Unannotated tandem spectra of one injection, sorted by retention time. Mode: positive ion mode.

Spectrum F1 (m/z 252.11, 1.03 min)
(206.0335) 100
(188.0229) 43
(234.0283) 35
(104.0706) 32
(224.0438) 14
(148.0775) 14
(178.0386) 12
(228.9134) 12
(210.9696) 12
(204.1037) 11
(162.9486) 9
(59.0493) 8
(216.0179) 8
(210.0271) 8
(158.0127) 8
(207.0372) 7
(158.9959) 4
(146.0811) 4
(160.0277) 3
(197.1176) 3
(176.0238) 3
(233.1309) 3
(200.9188) 3

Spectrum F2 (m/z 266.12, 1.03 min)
(206.0332) 100
(237.9080) 80
(220.9057) 77
(150.0773) 76
(242.9072) 40
(202.8955) 35
(224.8966) 35
(164.0495) 31
(144.0633) 29
(128.9510) 27
(84.9597) 25
(178.0380) 23
(242.9279) 20
(219.0915) 16
(89.0596) 15
(146.9612) 15
(73.0283) 14
(219.9834) 13
(162.9923) 12
(127.0726) 11
(228.0158) 10
(109.1008) 9
(133.0853) 8
(209.1158) 8
(248.9686) 8
(201.0823) 8
(100.0752) 8
(97.0649) 8
(188.0237) 7
(220.9797) 7
(172.9776) 7
(59.0493) 6
(85.0644) 6

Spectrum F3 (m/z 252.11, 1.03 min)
(206.0335) 100
(188.0228) 34
(234.0285) 32
(104.0704) 25
(178.0388) 13
(228.9128) 13
(210.9699) 11
(216.0177) 10
(204.1044) 10
(146.0813) 9
(148.0773) 9
(224.0450) 9
(59.0493) 7
(162.9486) 7
(158.0122) 4
(180.9585) 4
(57.0702) 4
(233.1309) 4
(197.1183) 3
(207.0368) 3
(98.9841) 3

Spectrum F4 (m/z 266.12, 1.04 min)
(150.0773) 100
(206.0334) 86
(220.9061) 84
(237.9078) 75
(242.9080) 41
(224.8977) 40
(164.0498) 37
(202.8955) 37
(128.9506) 35
(162.9926) 28
(73.0283) 23
(178.0382) 22
(144.0636) 13
(219.9839) 12
(89.0595) 12
(219.0912) 11
(84.9599) 11
(242.9295) 10
(144.9817) 10
(251.9132) 10
(206.8857) 9
(146.9608) 9
(188.0235) 9
(207.0366) 8
(207.0184) 8
(191.1073) 8
(219.8991) 8
(237.9941) 8
(260.9398) 7
(57.0699) 7
(234.0311) 6
(55.9347) 6
(135.1169) 6
(248.9673) 6
(116.9770) 6
(85.0641) 5

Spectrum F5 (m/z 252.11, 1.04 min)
(206.0335) 100
(188.0226) 39
(234.0286) 28
(104.0706) 25
(224.0440) 13
(210.9696) 11
(228.9140) 11
(178.0389) 11
(148.0773) 10
(162.9479) 9
(59.0493) 9
(204.1040) 9
(216.0192) 8
(207.0362) 7
(158.0121) 7
(197.1172) 4
(146.0811) 4
(210.0261) 4
(180.9590) 4
(56.0498) 3
(237.9096) 3

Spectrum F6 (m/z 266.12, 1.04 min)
(150.0774) 100
(206.0337) 81
(237.9082) 61
(220.9062) 57
(224.8960) 37
(128.9507) 34
(202.8961) 34
(144.0634) 29
(242.9069) 26
(89.0596) 25
(178.0390) 23
(162.9925) 21
(146.9612) 20
(242.9296) 20
(144.9820) 13
(164.0497) 13
(219.9836) 12
(73.0285) 12
(133.0858) 11
(206.8867) 10
(219.8972) 10
(84.9595) 9
(255.9176) 9
(104.0710) 9
(95.0858) 9
(188.0226) 8
(122.0817) 8
(238.9169) 8
(100.0752) 7
(205.0056) 6
(224.0445) 6
(247.1297) 6
(151.0818) 6
(149.0421) 5

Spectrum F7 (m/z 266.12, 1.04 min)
(150.0773) 100
(220.9056) 50
(206.0335) 48
(237.9075) 32
(128.9508) 24
(242.9066) 22
(224.8968) 21
(202.8955) 19
(219.0926) 19
(89.0596) 18
(219.9835) 17
(164.0502) 16
(146.9612) 15
(144.0632) 14
(162.9926) 14
(242.9283) 9
(84.9599) 7
(73.0282) 6
(100.0756) 5
(188.0238) 5
(144.9820) 5
(95.0490) 5
(207.0191) 4
(95.0859) 4
(249.1015) 4
(192.0327) 4
(57.0702) 4
(178.0385) 4
(135.0154) 4
(219.9005) 4
(198.9187) 4
(81.0337) 3

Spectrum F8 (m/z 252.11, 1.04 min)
(206.0336) 100
(188.0229) 41
(234.0279) 27
(104.0705) 24
(210.9695) 21
(148.0777) 13
(228.9138) 12
(216.0184) 10
(178.0385) 10
(224.0443) 9
(211.9765) 9
(197.1183) 9
(59.0493) 8
(162.9480) 8
(180.9589) 8
(146.0814) 8
(204.1034) 5
(98.9842) 4
(210.0264) 4
(207.0373) 4
(158.0126) 4

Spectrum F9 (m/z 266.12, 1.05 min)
(150.0774) 100
(206.0334) 34
(220.9059) 29
(237.9091) 24
(242.9069) 17
(224.8965) 17
(202.8960) 15
(164.0497) 15
(128.9508) 12
(242.9296) 12
(144.0635) 12
(89.0596) 12
(219.9831) 6
(162.9923) 5
(178.0392) 5
(144.9822) 5
(84.9596) 4
(238.9157) 4
(219.0921) 4
(146.9610) 4
(207.0364) 3
(73.0282) 3

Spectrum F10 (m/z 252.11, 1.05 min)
(206.0336) 100
(188.0228) 39
(234.0282) 28
(104.0705) 22
(210.9694) 17
(178.0384) 11
(228.9137) 10
(216.0186) 10
(146.0813) 10
(204.1040) 10
(197.1175) 9
(162.9485) 9
(224.0450) 8
(158.0127) 7
(148.0777) 7
(172.9777) 4
(180.9584) 4
(210.0264) 3

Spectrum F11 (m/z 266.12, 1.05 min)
(150.0774) 100
(206.0336) 37
(220.9063) 28
(128.9509) 20
(237.9092) 17
(224.8965) 14
(242.9064) 14
(202.8954) 13
(219.9839) 12
(219.0916) 10
(164.0500) 10
(144.0635) 10
(242.9285) 6
(89.0598) 5
(178.0383) 5
(162.9921) 5
(144.9819) 5
(73.0283) 5
(238.9146) 4
(234.0276) 4
(224.0454) 4
(207.0199) 3
(133.0860) 3
(174.8426) 3

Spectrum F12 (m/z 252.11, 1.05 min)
(206.0335) 100
(188.0231) 42
(234.0282) 31
(104.0705) 24
(210.9687) 15
(158.0126) 11
(178.0388) 10
(148.0778) 10
(59.0494) 9
(224.0437) 9
(162.9484) 9
(216.0185) 9
(146.0812) 7
(180.9593) 7
(228.9144) 7
(84.9597) 4
(210.0262) 4
(172.9765) 4
(204.1038) 3
(182.0309) 3
(237.9084) 3

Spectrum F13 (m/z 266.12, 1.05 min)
(150.0773) 100
(206.0339) 29
(220.9057) 23
(128.9505) 14
(242.9064) 12
(237.9078) 12
(224.8964) 12
(144.0634) 9
(219.9838) 9
(202.8960) 9
(89.0595) 8
(242.9280) 5
(162.9929) 4
(164.0498) 4
(206.8859) 4
(146.9610) 3

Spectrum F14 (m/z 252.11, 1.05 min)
(206.0336) 100
(188.0230) 39
(104.0704) 24
(234.0277) 24
(210.9697) 13
(148.0781) 12
(224.0445) 11
(146.0813) 9
(158.0129) 8
(162.9484) 8
(204.1041) 8
(178.0385) 7
(228.9137) 7
(211.9779) 6
(216.0179) 4
(59.0493) 4
(140.0016) 4
(180.9587) 4
(210.0269) 3

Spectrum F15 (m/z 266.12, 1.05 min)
(150.0775) 100
(206.0335) 28
(220.9058) 22
(242.9069) 14
(219.9836) 12
(224.8965) 10
(237.9082) 9
(144.0629) 9
(164.0500) 8
(202.8953) 8
(242.9284) 5
(89.0596) 4
(178.0386) 4
(128.9509) 4
(188.0237) 4
(207.0376) 4
(73.0285) 4
(219.0904) 4
(207.0645) 3
(206.8867) 3
(133.0859) 3
(238.9167) 3

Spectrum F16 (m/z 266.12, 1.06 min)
(150.0774) 100
(206.0332) 29
(220.9062) 20
(224.8972) 13
(144.0631) 12
(242.9068) 12
(202.8958) 9
(128.9509) 8
(219.9836) 8
(237.9085) 8
(89.0596) 7
(219.0916) 4
(242.9294) 3
(133.0854) 3
(73.0284) 3
(109.1010) 3

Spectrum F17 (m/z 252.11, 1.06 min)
(206.0335) 100
(188.0228) 44
(234.0284) 34
(104.0704) 24
(210.9689) 13
(178.0389) 11
(224.0441) 9
(216.0183) 9
(146.0814) 8
(158.0132) 7
(59.0493) 7
(172.9767) 7
(204.1036) 7
(148.0774) 4
(197.1171) 3
(233.1295) 3
(228.9145) 3
(162.9485) 3
(84.9596) 3

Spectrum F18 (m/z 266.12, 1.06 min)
(150.0775) 100
(206.0333) 28
(220.9061) 16
(242.9074) 16
(224.8964) 12
(164.0497) 11
(144.0633) 9
(219.9841) 9
(202.8954) 8
(188.0237) 7
(206.8863) 4
(73.0282) 4
(89.0598) 4
(84.9598) 4
(237.9081) 4
(128.9505) 3
(219.0917) 3

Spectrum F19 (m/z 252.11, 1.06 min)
(206.0336) 100
(188.0229) 46
(234.0286) 30
(104.0705) 20
(210.9698) 10
(178.0387) 9
(216.0179) 8
(204.1038) 8
(224.0441) 8
(158.0129) 7
(148.0775) 7
(146.0813) 7
(59.0492) 6
(197.1170) 6
(207.0376) 6
(228.9151) 3
(84.9598) 3
(162.9487) 3

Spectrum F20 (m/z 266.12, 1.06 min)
(150.0773) 100
(206.0334) 35
(220.9056) 17
(224.8964) 15
(242.9070) 15
(164.0498) 10
(219.9841) 10
(144.0632) 10
(188.0231) 8
(202.8962) 7
(128.9507) 7
(237.9082) 7
(89.0597) 4
(73.0283) 4
(219.0918) 3
(242.9299) 3

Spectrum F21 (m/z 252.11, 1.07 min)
(206.0335) 100
(188.0230) 47
(234.0284) 34
(104.0706) 25
(178.0388) 11
(216.0179) 11
(224.0443) 10
(148.0778) 8
(210.9694) 8
(59.0493) 8
(158.0123) 7
(204.1036) 7
(162.9479) 6
(233.1299) 6
(146.0813) 6
(197.1174) 3
(210.0277) 3
(207.0373) 3

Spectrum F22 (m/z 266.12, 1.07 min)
(150.0774) 100
(206.0335) 51
(242.9073) 28
(220.9059) 24
(224.8968) 21
(144.0635) 15
(219.9843) 14
(164.0501) 10
(219.0919) 9
(188.0231) 9
(206.8855) 9
(202.8961) 9
(84.9599) 8
(89.0597) 5
(178.0389) 5
(73.0283) 4
(224.0440) 4
(128.9508) 4
(207.0370) 3

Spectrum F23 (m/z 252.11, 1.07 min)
(206.0335) 100
(188.0229) 48
(234.0282) 34
(104.0705) 21
(178.0381) 10
(216.0180) 10
(148.0776) 9
(224.0444) 7
(210.9690) 7
(158.0122) 7
(204.1046) 7
(59.0492) 6
(140.0018) 6
(146.0811) 5
(210.0260) 5
(84.9596) 3

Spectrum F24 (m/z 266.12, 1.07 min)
(150.0773) 100
(206.0335) 50
(242.9066) 29
(220.9056) 28
(224.8974) 18
(219.9839) 16
(144.0635) 15
(202.8953) 14
(164.0497) 14
(188.0232) 13
(89.0596) 5
(84.9595) 5
(207.0370) 5
(207.0653) 5
(178.0384) 5
(206.8855) 4
(224.0435) 4
(100.0756) 4
(238.9165) 4
(214.9133) 4
(234.0271) 3
(182.0607) 3
(133.0865) 3
(58.0652) 3

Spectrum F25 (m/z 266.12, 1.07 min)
(150.0773) 100
(206.0337) 73
(242.9067) 34
(220.9065) 31
(224.8968) 28
(219.9845) 18
(164.0497) 17
(144.0631) 17
(178.0388) 16
(219.0924) 13
(202.8957) 12
(84.9597) 12
(188.0229) 12
(224.0447) 11
(73.0283) 9
(206.8853) 6
(207.0376) 5
(234.0288) 5
(228.0156) 5
(237.9952) 5
(151.0810) 5
(89.0596) 4
(118.0861) 4
(242.9282) 4
(158.0127) 4
(220.0757) 4
(130.0166) 3
(128.9504) 3
(99.0446) 3

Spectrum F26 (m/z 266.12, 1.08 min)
(150.0775) 100
(206.0335) 85
(242.9071) 52
(224.8968) 48
(220.9059) 33
(219.9843) 23
(178.0391) 19
(188.0232) 18
(144.0629) 17
(206.8863) 14
(234.0292) 12
(164.0503) 12
(219.0922) 12
(202.8965) 7
(133.0861) 6
(84.9597) 6
(220.0755) 6
(207.0370) 5
(89.0597) 5
(160.0277) 5
(248.9682) 5
(118.0861) 4
(73.0283) 4
(196.0493) 4
(238.9162) 4
(237.9953) 4
(104.0708) 4
(123.0803) 4
(248.9002) 3
(214.0224) 3
(58.0654) 3
(228.0154) 3
(184.0199) 3

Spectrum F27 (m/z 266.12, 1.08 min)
(206.0335) 100
(150.0774) 85
(224.8966) 54
(242.9071) 54
(220.9063) 38
(144.0630) 27
(164.0489) 24
(188.0234) 19
(178.0387) 18
(206.8858) 17
(202.8950) 16
(219.9839) 14
(207.0366) 8
(73.0283) 7
(224.0438) 7
(234.0286) 6
(57.0700) 6
(84.9596) 5
(196.0497) 5
(89.0598) 5
(219.0914) 5
(238.9162) 5
(248.8998) 5
(133.0854) 5
(228.0155) 5
(234.9517) 4
(118.0864) 4
(220.0757) 4
(201.0804) 4
(82.0707) 3
(200.0775) 3
(182.0619) 3
(94.1174) 3

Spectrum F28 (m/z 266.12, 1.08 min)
(206.0337) 100
(150.0775) 75
(224.8963) 57
(242.9072) 52
(220.9064) 36
(219.9850) 26
(144.0631) 22
(164.0500) 19
(206.8863) 17
(178.0393) 15
(202.8959) 14
(219.0923) 13
(188.0234) 13
(224.0439) 13
(237.9959) 12
(207.0367) 7
(84.9596) 7
(89.0597) 7
(73.0285) 6
(234.0300) 5
(234.9517) 5
(228.0150) 5
(248.9669) 4
(238.9165) 4
(242.9298) 4
(207.0664) 4
(158.0127) 3

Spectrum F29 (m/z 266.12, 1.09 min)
(206.0337) 100
(242.9075) 60
(150.0773) 55
(224.8961) 50
(220.9061) 28
(219.9834) 27
(144.0634) 22
(164.0497) 22
(188.0232) 22
(219.0923) 16
(206.8854) 16
(202.8956) 15
(178.0392) 14
(207.0370) 13
(224.0444) 12
(89.0597) 7
(84.9597) 7
(234.0297) 6
(73.0282) 6
(237.9946) 5
(248.9675) 4
(228.0153) 4
(57.0702) 4
(160.0287) 4
(100.0756) 4
(234.9514) 4
(220.0500) 3
(122.0810) 3
(201.0795) 3
(237.9088) 3
(87.0435) 3
(238.9171) 3
(224.9301) 3

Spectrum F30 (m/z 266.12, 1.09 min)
(206.0336) 100
(242.9070) 76
(224.8966) 69
(150.0775) 58
(220.9055) 34
(164.0497) 25
(219.9841) 23
(206.8847) 21
(144.0631) 20
(178.0389) 19
(188.0234) 17
(202.8957) 16
(84.9596) 14
(219.0917) 13
(207.0371) 11
(89.0597) 11
(224.9316) 7
(73.0284) 7
(234.0291) 7
(214.9130) 5
(224.0441) 5
(242.9302) 5
(203.0219) 5
(248.9670) 4
(182.0605) 4
(200.0769) 4
(238.9165) 4
(260.9187) 4
(207.0678) 4
(230.8211) 3
(220.0741) 3
(249.1022) 3
(118.0863) 3
(144.1132) 3
(95.0853) 3

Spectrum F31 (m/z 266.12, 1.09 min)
(206.0337) 100
(242.9073) 78
(224.8964) 76
(150.0773) 41
(164.0497) 26
(220.9059) 25
(188.0229) 24
(178.0385) 23
(206.8859) 22
(219.9836) 21
(144.0632) 20
(219.0919) 17
(224.0446) 15
(84.9598) 14
(207.0371) 14
(234.0286) 13
(202.8965) 13
(89.0597) 12
(224.9313) 10
(118.0859) 5
(242.9304) 5
(228.0163) 5
(133.0862) 4
(260.9176) 4
(160.0283) 4
(182.0612) 4
(196.0488) 4
(158.0877) 3
(181.0768) 3

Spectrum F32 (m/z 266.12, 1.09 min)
(206.0335) 100
(242.9072) 86
(224.8961) 78
(150.0775) 49
(164.0498) 38
(220.9066) 29
(206.8854) 25
(219.9836) 24
(188.0232) 23
(144.0631) 23
(178.0393) 20
(219.0908) 19
(84.9596) 17
(224.0445) 14
(202.8958) 14
(207.0371) 13
(249.1039) 7
(89.0599) 6
(224.9317) 6
(234.0283) 5
(228.0156) 5
(242.9299) 5
(181.0764) 5
(237.9942) 4
(182.0605) 4
(248.9689) 4
(260.9173) 4
(57.0702) 4
(160.0286) 4
(220.0754) 4
(73.0283) 4
(158.0132) 4
(184.8304) 4
(117.0543) 4
(207.0661) 3
(248.0432) 3

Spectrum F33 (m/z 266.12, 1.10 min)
(206.0334) 100
(224.8960) 81
(242.9073) 78
(150.0775) 40
(164.0492) 35
(220.9061) 28
(219.9831) 25
(206.8855) 24
(178.0391) 23
(144.0630) 20
(207.0379) 18
(188.0242) 17
(219.0922) 16
(84.9600) 14
(224.0452) 13
(202.8962) 11
(237.9948) 11
(89.0594) 9
(220.0762) 5
(248.9669) 5
(220.8519) 5
(73.0286) 5
(200.0769) 4
(202.8413) 4
(228.0165) 4
(249.1027) 4
(109.1018) 4
(202.0739) 4
(182.0608) 4
(181.0761) 4
(160.0290) 3
(133.0862) 3
(230.8835) 3
(100.0760) 3
(181.1835) 3
(234.0276) 3

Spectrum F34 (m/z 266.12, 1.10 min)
(242.9074) 100
(224.8963) 94
(206.0337) 92
(150.0775) 42
(206.8859) 37
(219.9836) 35
(164.0497) 30
(144.0631) 29
(220.9061) 25
(219.0915) 22
(188.0235) 20
(84.9597) 18
(207.0363) 13
(73.0283) 12
(224.0444) 12
(224.9328) 12
(260.9163) 12
(220.8520) 7
(89.0597) 7
(228.0163) 7
(178.0394) 7
(182.0605) 7
(184.8317) 6
(202.8962) 6
(160.0288) 5
(234.0291) 5
(229.9872) 5
(237.9944) 5
(229.9676) 5
(133.0857) 4
(202.8420) 4
(214.9125) 4
(220.0759) 4
(244.0072) 4
(181.0761) 4
(249.1030) 4

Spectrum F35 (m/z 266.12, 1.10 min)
(242.9072) 100
(224.8964) 81
(206.0337) 79
(164.0497) 44
(150.0773) 35
(206.8857) 30
(219.9842) 29
(144.0633) 28
(188.0228) 27
(220.9058) 24
(219.0912) 20
(89.0597) 14
(184.8312) 14
(84.9598) 13
(237.9946) 12
(207.0371) 11
(224.9314) 9
(220.8517) 9
(202.8955) 7
(228.0154) 6
(178.0382) 6
(182.0604) 6
(224.0442) 6
(260.9159) 5
(238.8632) 5
(154.0471) 4
(196.9020) 4
(133.0858) 4
(209.1165) 4
(220.0497) 4
(234.0275) 4
(213.9774) 4
(212.8220) 3
(249.1027) 3

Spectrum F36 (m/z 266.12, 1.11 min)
(224.8964) 100
(242.9076) 94
(206.0336) 85
(150.0775) 41
(219.9838) 36
(144.0628) 34
(206.8854) 33
(164.0493) 30
(188.0226) 21
(219.0921) 21
(220.9061) 20
(228.0153) 14
(84.9597) 13
(237.9946) 13
(202.8421) 13
(224.0438) 13
(182.0607) 12
(260.9172) 11
(178.0388) 10
(220.8512) 10
(184.8310) 7
(242.9305) 6
(207.0363) 6
(89.0597) 6
(202.8956) 6
(213.9774) 6
(100.0759) 6
(73.0282) 6
(181.0769) 5
(156.0633) 5
(227.9714) 4
(133.0862) 4
(224.9305) 4
(229.9863) 4
(118.0864) 4
(154.0484) 4

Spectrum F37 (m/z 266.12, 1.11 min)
(224.8960) 100
(242.9073) 93
(206.0333) 68
(144.0632) 40
(150.0775) 38
(219.9836) 37
(164.0497) 34
(206.8859) 25
(219.0922) 25
(220.9064) 24
(188.0229) 20
(84.9598) 17
(184.8310) 14
(220.8521) 14
(89.0595) 12
(202.8960) 12
(237.9939) 11
(260.9180) 11
(178.0388) 11
(202.8424) 11
(228.0155) 10
(207.0369) 10
(229.9681) 9
(213.9773) 7
(224.0443) 6
(196.9016) 6
(57.0701) 6
(182.0605) 5
(73.0283) 5
(154.0474) 5
(242.9303) 5
(224.9307) 5
(225.9953) 4
(249.1032) 4
(229.9874) 4
(214.9108) 4

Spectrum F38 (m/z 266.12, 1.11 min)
(242.9073) 100
(224.8963) 95
(206.0335) 90
(164.0500) 54
(144.0630) 50
(150.0774) 42
(219.9837) 38
(219.0917) 35
(206.8856) 33
(188.0228) 26
(220.9062) 21
(220.8530) 20
(178.0389) 19
(202.8418) 18
(184.8316) 15
(182.0611) 15
(84.9599) 15
(227.9701) 14
(220.0763) 14
(89.0595) 13
(229.9673) 8
(242.9303) 8
(228.0145) 8
(237.9942) 8
(154.0474) 8
(207.0370) 7
(202.8959) 7
(156.0631) 6
(238.8642) 6
(213.9778) 6
(73.0284) 6
(226.0154) 6
(208.0040) 6
(234.0282) 5
(196.9020) 5
(181.0762) 5

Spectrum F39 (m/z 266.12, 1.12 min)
(242.9074) 100
(224.8960) 94
(206.0337) 90
(164.0496) 52
(219.9839) 52
(144.0630) 45
(219.0921) 37
(150.0771) 33
(206.8864) 30
(188.0227) 29
(220.9065) 23
(220.8525) 20
(237.9941) 20
(84.9599) 18
(184.8316) 15
(249.1022) 15
(182.0611) 9
(181.0759) 9
(154.0479) 9
(227.9721) 9
(202.8957) 8
(178.0388) 8
(207.0369) 7
(242.9303) 7
(228.0153) 7
(229.9863) 7
(220.0766) 7
(89.0596) 7
(260.9173) 7
(213.9783) 6
(229.9673) 6
(202.8423) 6
(238.8621) 6
(73.0284) 6
(156.0630) 6
(81.0699) 6

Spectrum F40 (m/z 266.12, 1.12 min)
(224.8960) 100
(242.9071) 92
(206.0335) 68
(164.0495) 51
(150.0771) 51
(219.9836) 39
(144.0629) 37
(219.0918) 33
(206.8861) 33
(220.9063) 23
(188.0235) 18
(89.0595) 18
(237.9949) 17
(220.8521) 15
(184.8319) 9
(220.0764) 9
(154.0470) 9
(213.9776) 8
(84.9598) 8
(229.9872) 8
(202.8414) 7
(178.0387) 7
(242.9298) 6
(207.0375) 6
(249.1027) 6
(234.0287) 6
(226.0164) 6
(224.9306) 6
(224.0444) 5
(227.9715) 5
(202.8953) 5
(73.0284) 5
(260.9168) 5
(208.0049) 5
(156.0635) 5
(133.0854) 4

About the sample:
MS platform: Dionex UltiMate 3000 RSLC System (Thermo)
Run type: standard
Material: deoxyadenosine
Project: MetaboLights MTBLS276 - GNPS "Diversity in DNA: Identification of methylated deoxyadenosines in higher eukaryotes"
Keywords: blank, Escherichia coli, Xenopus laevis, reference compound
MassIVE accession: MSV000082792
